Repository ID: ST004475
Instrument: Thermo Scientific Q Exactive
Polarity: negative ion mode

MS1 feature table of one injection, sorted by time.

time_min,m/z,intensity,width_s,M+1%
15.95,297.243,1.1e5,2,-
15.95,125.036,1.1e5,2,-
15.95,137.036,1.0e5,5,-
15.95,165.078,1.0e5,3,-
15.95,346.260,9.8e4,4,-
15.95,99.047,9.6e4,2,-
15.95,132.057,9.4e4,4,-
15.95,224.166,8.3e4,2,-
15.95,108.046,8.0e4,5,-
15.95,213.150,8.0e4,2,-
15.95,148.063,8.0e4,4,-
15.95,221.155,7.3e4,4,-
15.95,151.051,7.1e4,4,-
15.95,107.036,6.8e4,4,-
15.95,137.072,6.5e4,4,-
15.95,191.113,6.4e4,4,-
15.95,391.021,6.4e4,3,-
15.95,158.082,6.3e4,2,-
15.95,172.098,5.8e4,4,-
15.95,173.118,5.6e4,2,-
15.95,137.061,5.5e4,2,-
15.95,165.067,5.5e4,2,-
15.95,138.067,5.5e4,3,-
15.95,109.030,5.3e4,2,-
15.95,235.182,5.2e4,4,-
15.95,153.067,5.0e4,4,-
15.95,144.067,5.0e4,2,-
15.95,119.077,4.8e4,6,-
15.95,111.057,4.8e4,3,-
15.95,150.067,4.8e4,4,-
15.95,255.197,4.7e4,4,-
15.95,92.025,4.6e4,2,-
15.95,299.259,4.5e4,4,-
15.95,152.083,4.5e4,5,-
15.95,473.218,4.4e4,4,-
15.95,92.035,4.3e4,4,-
15.95,155.083,3.8e4,2,-
15.95,227.165,3.7e4,4,-
15.95,187.134,3.5e4,7,-
15.95,141.067,3.4e4,10,-
15.95,257.139,3.3e4,4,-
15.95,147.067,3.2e4,3,-
15.95,201.150,3.2e4,6,-
15.95,167.083,3.1e4,7,-
15.99,390.294,9.3e4,24,-
15.99,121.039,4.0e4,12,-
15.99,278.921,3.2e4,100,-
16.01,119.076,4.9e4,14,-
16.03,140.964,1.1e5,6,-
16.06,95.010,4.8e4,24,-
16.07,96.939,1.0e5,5,-
16.07,173.957,3.0e4,6,-
16.09,97.000,1.1e5,19,-
16.09,155.063,6.9e4,15,-
16.15,154.941,6.5e4,7,-
16.15,94.951,4.1e4,5,-
16.17,115.004,3.6e4,72,-
16.20,140.963,1.1e5,4,-
16.20,154.940,6.9e4,4,-
16.20,94.951,5.0e4,19,-
16.23,269.212,1.1e5,2,-
16.23,271.228,6.8e4,2,-
16.23,119.077,5.9e4,3,-
16.23,158.082,3.8e4,3,-
16.24,97.000,1.1e5,5,-
16.24,155.064,7.4e4,7,-
16.24,95.010,4.8e4,9,-
16.26,96.960,2.2e5,4,-
16.26,94.951,5.1e4,9,-
16.26,173.957,3.1e4,11,-
16.28,141.070,1.1e5,4,-
16.28,97.000,9.9e4,3,-
16.29,104.021,2.9e4,57,-
16.30,157.006,8.4e4,47,-
16.31,119.077,4.6e4,6,-
16.34,96.960,2.0e5,2,-
16.34,140.963,1.2e5,6,-
16.34,96.939,1.0e5,6,-
16.34,118.994,7.8e4,9,-
16.34,120.988,6.2e4,6,-
16.34,123.036,2.9e4,21,-
16.35,154.940,7.2e4,9,-
16.37,173.957,2.9e4,8,-
16.38,96.960,2.2e5,12,-
16.38,97.000,9.1e4,7,-
16.38,120.988,4.4e4,7,-
16.39,155.064,7.2e4,10,-
16.39,95.010,4.9e4,6,-
16.41,97.000,9.4e4,5,-
16.42,141.071,1.1e5,13,-
16.43,119.077,8.9e4,8,-
16.43,92.034,5.5e4,3,-
16.44,154.940,7.2e4,7,-
16.45,140.964,1.1e5,8,-
16.45,173.957,3.2e4,11,-
16.45,119.077,3.1e4,3,-
16.47,155.064,7.1e4,4,-
16.47,95.010,5.1e4,4,-
16.50,141.070,8.0e4,4,-
16.51,140.963,1.1e5,3,-
16.51,96.939,9.0e4,8,-
16.51,94.951,5.3e4,6,-
16.51,118.994,4.7e4,9,-
16.52,188.905,4.6e4,238,-
16.54,141.071,1.1e5,17,-
16.54,121.073,3.2e4,4,-
16.58,97.000,9.3e4,3,-
16.59,121.073,1.1e5,8,-
16.59,120.988,9.3e4,6,-
16.59,123.036,7.0e4,4,-
16.59,92.035,6.1e4,4,-
16.59,77.015,2.9e4,5,-
16.60,157.006,9.5e4,64,-
16.62,173.957,3.2e4,8,-
16.63,96.939,7.8e4,2,-
16.64,97.000,8.9e4,15,-
16.64,95.010,5.0e4,12,-
16.65,271.228,5.1e4,2,-
16.67,98.974,5.3e4,54,-
16.69,154.940,7.9e4,15,-
16.69,94.951,5.3e4,21,-
16.72,135.051,9.3e4,4,-
16.72,346.260,6.4e4,6,-
16.72,111.057,5.2e4,3,-
16.72,165.078,4.8e4,4,-
16.72,138.067,4.3e4,3,-
16.72,96.009,4.3e4,9,-
16.72,148.063,3.7e4,4,-
16.72,137.072,3.5e4,4,-
16.72,205.160,3.1e4,14,-
16.72,112.051,3.0e4,4,-
16.73,220.073,4.1e4,10,-
16.76,140.963,9.7e4,11,-
16.76,94.951,4.7e4,11,-
16.78,96.960,2.1e5,31,-
16.81,155.064,7.4e4,4,-
16.82,124.052,8.7e4,2,-
16.82,92.035,5.5e4,2,-
16.82,118.051,4.0e4,3,-
16.82,191.113,3.6e4,4,-
16.83,173.957,3.7e4,8,-
16.84,141.070,1.1e5,6,-
16.84,140.963,9.2e4,5,-
16.89,140.964,1.1e5,4,-
16.89,154.940,7.2e4,15,-
16.93,141.071,1.1e5,6,-
16.93,97.000,8.2e4,3,-
16.93,155.063,8.0e4,3,-
16.97,96.939,8.1e4,7,-
16.97,154.941,7.5e4,7,-
16.97,94.951,4.6e4,4,-
16.98,118.994,4.8e4,9,-
17.02,130.061,2.9e5,2,-
17.02,124.052,2.1e5,2,-
17.02,94.030,1.8e5,2,-
17.02,123.057,1.5e5,2,-
17.02,269.212,1.4e5,2,-
17.02,135.045,1.3e5,78,9
17.02,124.040,1.3e5,2,-
17.02,132.057,1.1e5,2,-
17.02,165.078,1.0e5,2,-
17.02,150.056,9.9e4,4,-
17.02,144.045,9.9e4,2,-
17.02,297.243,9.5e4,2,-
17.02,118.030,9.3e4,2,-
17.02,125.036,9.2e4,2,-
17.02,271.228,8.7e4,2,-
17.02,185.072,8.6e4,2,-
17.02,99.047,8.2e4,2,-
17.02,97.000,8.2e4,4,-
17.02,165.067,7.6e4,2,-
17.02,97.041,7.5e4,5,-
17.02,224.166,7.0e4,2,-
17.02,151.051,6.9e4,3,-
17.02,138.067,6.8e4,2,-
17.02,164.072,6.8e4,2,-
17.02,346.260,6.8e4,2,-
17.02,137.061,6.6e4,3,-
17.02,137.072,6.4e4,4,-
17.02,107.036,6.1e4,4,-
17.02,111.057,5.9e4,2,-
17.02,158.082,5.8e4,4,-
17.02,191.113,5.7e4,2,-
17.02,153.067,5.6e4,2,-
17.02,155.083,5.4e4,2,-
17.02,147.067,5.4e4,3,-
17.02,148.063,5.3e4,2,-
17.02,173.118,4.9e4,4,-
17.02,141.067,4.8e4,2,-
17.02,150.067,4.8e4,2,-
17.02,167.083,4.7e4,4,-
17.02,235.182,4.6e4,2,-
17.02,144.067,4.1e4,4,-
17.02,172.098,3.9e4,2,-
17.02,152.083,3.8e4,4,-
17.02,166.062,3.7e4,2,-
17.02,112.051,3.4e4,4,-
17.02,138.056,3.1e4,4,-
17.02,168.078,3.1e4,6,-
17.02,187.134,3.0e4,6,-
